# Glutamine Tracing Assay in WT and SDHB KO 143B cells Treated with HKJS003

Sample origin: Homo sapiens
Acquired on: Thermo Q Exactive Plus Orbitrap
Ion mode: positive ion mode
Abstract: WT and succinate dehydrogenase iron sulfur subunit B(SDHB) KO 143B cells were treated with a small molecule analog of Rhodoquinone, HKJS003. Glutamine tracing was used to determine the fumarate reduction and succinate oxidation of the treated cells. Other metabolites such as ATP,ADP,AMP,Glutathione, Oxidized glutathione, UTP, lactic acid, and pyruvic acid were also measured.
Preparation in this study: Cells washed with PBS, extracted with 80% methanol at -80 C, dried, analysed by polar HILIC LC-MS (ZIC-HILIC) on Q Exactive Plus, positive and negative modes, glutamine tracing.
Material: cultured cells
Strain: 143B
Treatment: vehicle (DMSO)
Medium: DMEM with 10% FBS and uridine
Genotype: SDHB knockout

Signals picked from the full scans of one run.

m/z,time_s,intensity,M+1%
530.288,127,1.4e5,-
729.591,127,1.3e5,-
732.623,127,1.2e5,-
325.216,127,1.0e5,-
87.623,127,9.8e4,-
404.206,127,9.2e4,-
754.572,127,7.8e4,-
345.275,128,3.6e5,-
331.227,128,3.5e5,24
373.237,128,2.8e5,-
243.183,128,1.8e5,-
664.528,128,1.7e5,-
676.455,128,1.6e5,-
721.555,128,1.4e5,-
308.279,128,9.3e4,-
524.299,130,4.6e5,33
82.956,130,4.4e5,-
550.351,130,4.2e5,30
684.203,130,3.2e5,68
367.132,130,2.9e5,-
526.314,130,2.9e5,-
361.237,130,2.6e5,-
183.078,130,2.2e5,-
125.000,130,2.1e5,-
78.175,130,2.0e5,-
801.619,130,1.9e5,47
634.481,130,1.9e5,44
601.335,130,1.8e5,-
140.011,130,1.4e5,-
123.081,130,1.4e5,-
572.335,130,1.3e5,-
424.306,130,1.0e5,-
673.529,130,9.3e4,-
522.321,131,2.0e5,-
722.595,131,1.8e5,-
599.320,131,1.8e5,-
583.325,131,1.7e5,-
606.449,131,1.6e5,-
355.227,131,1.1e5,-
840.644,131,9.5e4,-
269.165,133,5.6e5,22
272.131,133,4.2e5,-
689.559,133,3.3e5,-
570.356,133,2.5e5,26
494.361,133,2.4e5,-
251.164,133,2.1e5,-
316.321,133,1.9e5,-
83.067,133,1.9e5,-
98.985,133,1.8e5,-
536.408,133,1.6e5,-
581.308,133,1.5e5,-
425.374,133,1.4e5,-
760.512,133,1.3e5,-
502.293,133,1.3e5,-
552.402,133,1.2e5,-
464.386,133,1.2e5,-
578.418,133,1.1e5,-
113.060,133,1.0e5,-
203.143,133,9.3e4,-
221.154,134,5.7e5,19
550.387,134,4.9e5,34
480.309,134,4.8e5,26
815.635,134,4.6e5,-
426.358,134,3.8e5,26
798.633,134,3.8e5,-
506.361,134,3.5e5,-
438.298,134,3.2e5,25
568.340,134,2.5e5,40
791.622,134,2.2e5,41
428.374,134,1.7e5,-
536.372,134,1.6e5,-
520.509,134,1.5e5,-
548.371,134,1.1e5,-
817.646,134,1.1e5,-
832.239,134,9.3e4,-
572.371,134,9.3e4,-
78.286,134,8.9e4,-
195.138,134,7.7e4,-
403.248,134,5.7e4,-
357.088,136,5.7e5,17
544.340,136,5.6e5,32
482.325,136,4.2e5,28
546.356,136,3.4e5,-
307.111,136,3.0e5,-
454.293,136,2.7e5,-
317.189,136,2.4e5,-
233.154,136,2.0e5,-
759.222,136,1.4e5,-
373.062,136,1.4e5,-
824.650,136,1.3e5,-
142.032,136,1.1e5,-
800.651,136,1.0e5,-
204.105,136,1.0e5,-
636.496,136,9.2e4,-
842.662,136,7.6e4,-
400.342,137,5.5e5,24
520.340,137,5.2e5,29
288.290,137,4.8e5,22
466.330,137,4.5e5,25
399.358,137,3.7e5,25
508.341,137,2.6e5,-
422.339,137,1.9e5,-
189.069,137,1.9e5,-
432.324,137,1.7e5,-
275.098,137,1.4e5,-
251.185,137,1.3e5,-
97.065,137,1.1e5,-
161.042,137,1.1e5,-
776.608,137,1.1e5,-
105.045,137,1.0e5,-
721.591,138,4.6e5,-
510.357,138,4.0e5,32
811.666,138,1.7e5,-
799.638,138,1.5e5,-
258.279,138,1.5e5,-
518.322,138,1.4e5,-
452.313,138,1.3e5,-
216.196,138,1.2e5,-
750.621,138,1.2e5,-
478.330,138,9.2e4,-
504.343,138,9.0e4,-
212.118,138,7.6e4,-
493.377,140,2.2e5,-
500.353,140,2.2e5,-
372.310,140,1.3e5,-
411.358,140,1.2e5,-
564.359,140,9.6e4,-
353.048,140,7.5e4,-
690.567,140,7.5e4,-
274.274,141,5.2e5,20
272.258,141,4.1e5,24
180.102,141,3.2e5,-
230.248,141,3.0e5,-
476.307,141,2.7e5,27
491.361,141,2.5e5,29
303.174,141,1.9e5,-
120.081,141,1.9e5,-
758.222,141,1.7e5,-
707.594,141,1.4e5,-
385.342,141,1.1e5,-
760.220,141,1.0e5,-
86.070,141,6.2e4,-
244.191,143,5.3e5,-
280.263,143,2.8e5,-
287.081,143,2.5e5,-
268.263,143,1.9e5,-
218.154,143,1.3e5,-
802.667,143,8.9e4,-
198.185,143,8.2e4,-
813.684,144,5.4e5,58
432.280,144,3.0e5,28
286.274,144,2.3e5,-
188.143,144,1.5e5,-
812.672,144,7.6e4,-
465.346,144,7.5e4,-
801.656,144,5.4e4,-
388.254,146,4.6e5,18
164.074,146,1.4e5,-
190.032,146,9.8e4,-
265.112,146,9.7e4,-
99.092,146,7.2e4,-
702.537,146,4.4e4,-
246.243,147,1.5e5,-
731.606,147,1.2e5,-
202.217,147,1.1e5,-
785.651,147,7.0e4,-
344.228,149,5.5e5,-
219.113,149,2.9e5,-
202.086,149,2.3e5,-
316.285,149,1.9e5,-
254.248,149,1.8e5,-
138.091,149,1.2e5,-
327.201,149,1.2e5,-
787.666,149,1.0e5,-
245.186,149,9.9e4,-
212.165,149,8.1e4,-
342.239,149,6.4e4,-
174.149,149,5.7e4,-
424.363,149,4.9e4,-
176.074,150,4.7e5,-
300.202,150,4.2e5,-
315.264,150,4.1e5,-
283.175,150,3.8e5,-
184.061,150,2.1e5,-
167.154,150,2.1e5,-
285.290,150,7.7e4,-
265.129,150,7.5e4,-
193.134,150,6.7e4,-
229.155,150,5.4e4,-
239.139,151,4.1e5,20
528.180,151,3.2e5,-
261.069,151,2.1e5,-
196.097,151,1.8e5,-
256.176,151,1.7e5,-
231.170,151,1.2e5,-
292.108,151,9.7e4,-
240.123,151,6.5e4,-
222.112,151,6.1e4,-
328.223,151,5.4e4,-
284.295,151,4.4e4,-
152.107,151,3.6e4,-
156.102,151,3.6e4,-
287.233,153,2.3e5,-
414.333,153,1.6e5,-
326.378,153,1.2e5,-
130.154,153,6.2e4,-
133.086,153,5.3e4,-
174.113,153,4.0e4,-
210.113,153,3.6e4,-
352.075,154,1.6e5,22
186.113,154,8.7e4,-
740.557,154,4.7e4,-
94.046,154,4.1e4,-
188.129,154,4.1e4,-
798.540,156,5.6e4,-
755.540,156,4.6e4,-
221.074,156,4.5e4,-
112.051,156,3.0e4,-
194.085,157,9.2e4,-
725.558,157,8.4e4,-
416.373,157,7.2e4,-
515.170,157,6.8e4,-
186.059,157,5.2e4,-
144.102,157,3.4e4,-
680.481,157,3.4e4,-
131.165,157,2.8e4,-
104.071,159,5.1e5,-
167.016,159,6.1e4,-
118.082,159,5.2e4,-
215.158,159,3.8e4,-
132.166,159,3.3e4,-
223.123,160,1.3e5,-
183.092,160,6.6e4,-
268.149,160,4.9e4,-
227.175,160,3.7e4,-
241.180,160,3.5e4,-
101.116,160,3.4e4,-
145.097,160,3.3e4,-
115.070,160,3.0e4,-
360.363,162,4.1e4,-
90.092,163,4.7e5,-
194.081,163,1.2e5,-
298.347,163,5.2e4,-
130.065,163,5.2e4,-
788.674,163,3.7e4,-
267.145,165,3.7e5,-
131.118,165,7.6e4,-
156.077,165,4.3e4,-
97.040,165,2.9e4,-
192.138,166,1.1e5,-
209.154,166,4.0e4,-
213.149,166,3.6e4,-
130.164,167,6.1e4,-
118.091,167,4.7e4,-
235.098,167,3.8e4,-
84.045,167,3.3e4,-
82.066,167,2.9e4,-
162.058,169,1.8e5,-
251.201,169,3.8e4,-
129.066,169,3.1e4,-
321.087,169,2.8e4,-
822.753,170,3.6e4,-
237.185,170,2.9e4,-
750.623,170,2.8e4,-
402.358,170,2.7e4,-
169.076,172,4.0e5,11
332.331,172,3.8e5,26
272.295,172,1.0e5,-
130.155,172,5.0e4,-
340.394,172,5.0e4,-
369.429,172,4.6e4,-
439.382,172,4.3e4,-
576.466,172,3.8e4,-
150.092,172,3.6e4,-
270.316,172,2.9e4,-
161.096,172,2.9e4,-
138.066,173,6.3e4,-
108.081,175,3.7e4,-
538.389,175,3.4e4,-
168.123,176,6.9e4,-
590.427,176,3.2e4,-
87.100,176,3.2e4,-
120.102,176,3.2e4,-
372.347,176,2.8e4,-
151.097,178,3.3e5,-
263.082,178,7.8e4,-
214.253,178,3.8e4,-
126.103,178,3.7e4,-
145.097,178,3.2e4,-
117.066,178,2.7e4,-
338.261,179,4.0e4,-
291.102,179,3.9e4,-
75.094,179,3.1e4,-
255.196,179,3.1e4,-
87.056,179,2.8e4,-
175.087,179,2.7e4,-
89.060,181,6.6e4,-
147.055,181,4.4e4,-
144.175,181,3.8e4,-
134.081,181,2.6e4,-
206.139,182,1.8e5,-
302.085,182,1.2e5,-
283.122,182,1.0e5,-
137.059,182,4.6e4,-
161.071,184,1.5e5,-
138.055,184,4.2e4,-
533.443,184,4.0e4,-
119.086,184,3.7e4,-
154.123,184,3.3e4,-
150.078,184,2.7e4,-
473.305,184,2.4e4,-
284.331,185,3.8e5,21
301.088,185,3.5e5,-
299.094,185,3.2e5,-
708.512,185,4.7e4,-
509.185,185,3.8e4,-
907.260,185,2.5e4,-
139.053,186,3.6e4,-
508.343,186,3.4e4,-
251.201,186,3.3e4,-
152.107,186,3.1e4,-
114.055,186,2.6e4,-
181.108,188,5.6e5,10
218.081,188,1.6e5,-
118.091,188,3.8e4,-
246.152,188,3.8e4,-
152.082,188,3.3e4,-
358.234,188,3.1e4,-
131.165,188,2.6e4,-
244.264,189,2.2e5,-
171.186,189,7.6e4,-
536.374,189,5.0e4,-
339.264,189,2.6e4,-
142.098,189,2.5e4,-
182.118,189,2.4e4,-
192.069,191,9.6e4,-
178.114,191,6.6e4,-
260.186,191,4.3e4,-
125.038,191,3.9e4,-
800.616,191,3.8e4,-
185.129,191,2.7e4,-
761.220,191,2.5e4,-
72.081,192,2.4e5,-
906.259,192,3.8e4,-
202.108,192,3.7e4,-
181.122,194,4.6e4,-
245.267,194,3.8e4,-
265.130,194,3.7e4,-
126.055,194,2.4e4,-
146.060,195,3.2e5,-
284.197,195,1.1e5,-
199.133,195,2.7e4,-
163.076,195,2.6e4,-
134.064,197,7.8e4,-
263.133,197,6.4e4,-
130.164,197,5.6e4,-
264.125,197,5.3e4,-
118.090,197,4.1e4,-
163.123,197,2.9e4,-
680.481,197,2.8e4,-
120.048,198,9.4e4,-
428.276,198,9.2e4,-
164.082,198,6.9e4,-
170.118,198,5.4e4,-
215.158,198,4.6e4,-
286.238,198,4.4e4,-
214.099,198,3.5e4,-
425.138,198,3.4e4,-
473.306,198,2.6e4,-
355.063,200,2.3e5,20
237.135,200,1.3e5,-
123.051,200,1.0e5,-
123.060,200,1.0e5,-
119.061,200,6.4e4,-
399.027,200,5.3e4,-
119.086,200,4.9e4,-
106.087,200,3.7e4,-
168.138,200,3.7e4,-
132.166,200,3.4e4,-
234.185,200,3.1e4,-
177.113,200,2.9e4,-
280.163,200,2.7e4,-
124.053,201,1.1e5,-
235.119,201,8.5e4,-
123.060,201,7.5e4,-
123.062,201,4.3e4,-
186.149,201,3.6e4,-
459.125,201,2.9e4,-
126.128,201,2.8e4,-
81.045,202,2.5e5,-
144.066,202,1.0e5,-
120.066,202,3.5e4,-
208.133,202,3.4e4,-
91.055,204,2.6e5,-
97.040,204,2.3e5,-
132.081,204,5.6e4,-
284.295,204,4.1e4,-
160.097,204,3.8e4,-
178.159,204,3.8e4,-
188.129,204,3.7e4,-
